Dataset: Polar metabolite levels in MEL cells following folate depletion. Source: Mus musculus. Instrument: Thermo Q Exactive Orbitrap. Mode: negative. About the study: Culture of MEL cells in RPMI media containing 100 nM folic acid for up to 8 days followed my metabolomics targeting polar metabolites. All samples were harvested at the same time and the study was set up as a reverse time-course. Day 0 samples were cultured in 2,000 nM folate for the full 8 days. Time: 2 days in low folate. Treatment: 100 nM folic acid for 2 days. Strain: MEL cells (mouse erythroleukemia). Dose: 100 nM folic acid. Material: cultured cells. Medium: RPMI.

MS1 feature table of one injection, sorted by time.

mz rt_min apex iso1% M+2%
194.869 11.89 3.7e4 - -
304.062 11.89 3.5e4 - -
127.077 11.89 3.0e4 - -
617.157 11.93 5.7e5 22 -
452.084 11.93 5.2e5 13 -
306.571 11.93 4.4e5 20 -
312.009 11.93 3.2e5 - -
334.959 11.93 3.1e5 - -
322.931 11.93 3.0e5 - -
359.004 11.93 2.6e5 - -
275.089 11.93 2.3e5 - -
374.999 11.93 1.3e5 - -
154.948 11.93 7.3e4 - -
188.021 11.93 4.3e4 - -
377.014 11.97 1.5e5 - -
558.040 11.97 1.5e5 64 -
349.043 11.97 7.1e4 - -
185.083 11.97 5.9e4 - -
267.036 11.97 5.6e4 - -
235.027 11.97 5.4e4 - -
126.020 11.97 5.2e4 - -
326.189 11.97 4.1e4 - -
102.020 11.97 3.9e4 - -
152.036 11.97 3.8e4 - -
104.036 11.97 3.2e4 - -
258.976 12.01 3.1e5 26 -
293.535 12.01 2.9e5 - -
366.929 12.01 1.2e5 - -
566.029 12.01 1.1e5 - -
508.950 12.01 7.7e4 - -
266.965 12.01 6.0e4 - -
134.962 12.01 4.3e4 - -
505.461 12.01 3.8e4 - -
559.542 12.01 3.6e4 - -
524.933 12.01 3.4e4 - -
99.045 12.01 3.0e4 - -
518.958 12.03 3.7e5 29 15
265.021 12.05 4.3e5 11 -
200.994 12.05 4.1e5 - -
417.024 12.05 4.0e5 11 -
